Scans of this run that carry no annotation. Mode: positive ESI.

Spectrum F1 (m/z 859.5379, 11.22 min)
- major (above 50% of base peak): 859.541
- moderate (10-50%): 603.301 659.363 697.485
- minor (below 10%): 211.207 342.286 441.242 604.299 698.500 857.537

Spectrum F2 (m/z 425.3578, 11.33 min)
- major (above 50% of base peak): 425.359
- moderate (10-50%): 223.907 240.917 308.907 360.854
- minor (below 10%): 296.883 320.860 343.834 344.830 423.127

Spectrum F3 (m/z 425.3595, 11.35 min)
- major (above 50% of base peak): 425.362
- moderate (10-50%): 222.906 240.920 342.842 360.849
- minor (below 10%): 242.916 262.902 280.913 361.838 380.881

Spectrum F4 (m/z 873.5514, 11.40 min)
- major (above 50% of base peak): 873.555
- moderate (10-50%): 471.097 737.514 738.517
- minor (below 10%): 286.032 469.272 733.501 735.502 740.536 741.586

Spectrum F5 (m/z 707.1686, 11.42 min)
- major (above 50% of base peak): 707.169
- moderate (10-50%): 569.492
- minor (below 10%): 164.917 211.095 256.889 278.906 430.854 572.522 705.518 705.590

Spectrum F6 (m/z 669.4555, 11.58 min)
- major (above 50% of base peak): 669.453
- moderate (10-50%): 172.116 257.216 285.237 441.241 442.245 469.277 470.269
- minor (below 10%): 286.249 471.106

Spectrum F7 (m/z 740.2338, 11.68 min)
- major (above 50% of base peak): 699.208
- moderate (10-50%): 431.085 433.086 449.099 451.093 700.213 701.208 702.211 737.518 738.522

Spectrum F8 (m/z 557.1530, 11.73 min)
- major (above 50% of base peak): 557.148
- minor (below 10%): 207.099 240.917 308.903 312.878 322.869 382.830 418.847 487.898 554.893

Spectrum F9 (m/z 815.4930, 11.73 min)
- major (above 50% of base peak): 815.486
- moderate (10-50%): 419.235
- minor (below 10%): 184.076 264.271 420.245 484.789 617.374 618.365 625.384 812.775

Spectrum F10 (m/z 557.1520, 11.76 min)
- major (above 50% of base peak): 557.150
- minor (below 10%): 222.902 240.916 308.914 312.870 314.160 382.839 487.093 491.928

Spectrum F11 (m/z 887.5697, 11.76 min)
- major (above 50% of base peak): 887.569
- minor (below 10%): 234.115 475.084 821.588 884.574 885.575

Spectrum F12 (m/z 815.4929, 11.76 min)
- major (above 50% of base peak): 815.492
- minor (below 10%): 184.076 419.249 617.356 618.366 641.489 726.729 813.571

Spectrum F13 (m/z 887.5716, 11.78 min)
- major (above 50% of base peak): 887.567
- minor (below 10%): 343.113 474.113 603.833 724.573 781.612 798.173 885.078 885.550 885.605

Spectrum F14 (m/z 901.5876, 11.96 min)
- major (above 50% of base peak): 901.586
- moderate (10-50%): 898.629 899.573 899.622
- minor (below 10%): 158.964 675.420 746.920 767.536

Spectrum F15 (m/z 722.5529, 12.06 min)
- major (above 50% of base peak): 722.553
- minor (below 10%): 137.137 184.070 399.262 465.254 483.303 655.482 695.765 702.100 720.572

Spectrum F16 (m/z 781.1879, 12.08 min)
- major (above 50% of base peak): 781.188
- moderate (10-50%): 146.982 723.506 777.570 778.589
- minor (below 10%): 331.884 709.863 757.726 778.510 779.526

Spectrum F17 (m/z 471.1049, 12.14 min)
- major (above 50% of base peak): 471.104
- moderate (10-50%): 116.052 172.114 265.973 469.363
- minor (below 10%): 128.145 173.115 226.958 286.030 423.754

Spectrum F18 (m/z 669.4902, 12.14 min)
- major (above 50% of base peak): 669.488
- minor (below 10%): 164.002 422.820 507.433 666.563 666.627 667.465 667.555

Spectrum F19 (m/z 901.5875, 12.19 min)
- major (above 50% of base peak): 901.585
- minor (below 10%): 117.094 226.948 544.332 585.335 691.752 692.683 698.487 739.517 899.672

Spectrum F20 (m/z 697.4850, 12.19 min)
- major (above 50% of base peak): 697.486
- moderate (10-50%): 441.253 552.532
- minor (below 10%): 127.042 313.273 383.289 497.311 498.312 693.573 694.556

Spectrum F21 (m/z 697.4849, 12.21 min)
- major (above 50% of base peak): 697.486
- moderate (10-50%): 441.245 497.309 535.434
- minor (below 10%): 127.040 184.072 313.275 314.274 469.276 552.543

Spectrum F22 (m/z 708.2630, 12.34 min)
- major (above 50% of base peak): 667.239 669.238
- moderate (10-50%): 611.181 651.204 653.200 668.244 670.237
- minor (below 10%): 652.210 705.579 706.510

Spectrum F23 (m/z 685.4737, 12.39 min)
- major (above 50% of base peak): 685.474
- moderate (10-50%): 286.217 287.197 413.243 444.255 547.473 655.470 656.466
- minor (below 10%): 288.199 541.443

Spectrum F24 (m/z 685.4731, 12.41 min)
- major (above 50% of base peak): 655.458 685.470
- moderate (10-50%): 286.210 287.198 369.241 413.235 414.241 547.464 656.469
- minor (below 10%): 548.470

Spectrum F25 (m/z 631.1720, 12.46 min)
- major (above 50% of base peak): 631.171
- minor (below 10%): 158.962 174.131 226.952 362.935 480.777 598.396 629.112 629.395 629.465

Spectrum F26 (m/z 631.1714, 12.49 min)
- major (above 50% of base peak): 631.170
- minor (below 10%): 95.083 158.963 173.156 225.066 226.946 300.889 322.872 475.315 566.778

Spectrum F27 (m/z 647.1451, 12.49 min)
- major (above 50% of base peak): 647.142
- moderate (10-50%): 495.440 509.457
- minor (below 10%): 244.241 464.795 579.762 645.494

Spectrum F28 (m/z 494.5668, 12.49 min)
- major (above 50% of base peak): 494.566
- moderate (10-50%): 226.950
- minor (below 10%): 240.911 360.860 369.911 378.901 382.834

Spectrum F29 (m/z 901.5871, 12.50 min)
- major (above 50% of base peak): 901.589
- minor (below 10%): 226.947 313.274 617.314 645.342 659.349 694.450 839.501 899.592

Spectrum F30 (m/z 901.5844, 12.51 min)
- major (above 50% of base peak): 901.587
- moderate (10-50%): 631.332 645.353 739.536
- minor (below 10%): 618.324 659.358 673.378 694.424 737.522 899.728

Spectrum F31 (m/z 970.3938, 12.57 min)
- major (above 50% of base peak): 667.240 667.742 668.238 668.742
- moderate (10-50%): 669.238 669.749 670.238 970.397
- minor (below 10%): 676.249 678.241

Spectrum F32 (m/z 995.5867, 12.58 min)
- major (above 50% of base peak): 668.238 668.742 669.241
- moderate (10-50%): 667.241 669.748 670.243 927.604 928.614 970.887 971.385

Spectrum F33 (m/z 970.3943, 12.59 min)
- major (above 50% of base peak): 667.239 667.740 668.240 668.741
- moderate (10-50%): 669.238 669.740
- minor (below 10%): 670.245 676.238 677.249 970.389

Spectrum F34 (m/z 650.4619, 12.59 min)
- major (above 50% of base peak): 496.449 509.456 510.462
- moderate (10-50%): 226.957 396.219 438.232 495.443 558.803 559.793 581.421

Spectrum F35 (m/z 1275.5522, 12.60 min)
- major (above 50% of base peak): 1271.548 1272.551 1273.550
- moderate (10-50%): 667.242 668.243 669.236 670.248 970.894 1275.554
- minor (below 10%): 671.235

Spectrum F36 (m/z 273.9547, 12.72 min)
- major (above 50% of base peak): 158.929 214.918
- moderate (10-50%): 112.923 140.918 176.943 186.922 194.953 212.948 232.928 250.940

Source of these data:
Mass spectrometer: maXis
Preparation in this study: Tooth scrapings extracted with 2:1:1 methanol-acetonitrile-water, sonicated, dried, redissolved in 80% methanol; UPLC Kinetex C18, maXis Q-TOF, positive ESI, m/z 50-2000, data-dependent MS/MS.
Time: day 14 (visit 2)
Clinical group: chronic periodontitis
Method: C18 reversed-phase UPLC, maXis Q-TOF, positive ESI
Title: Periodontitis
Tags: periodontitis
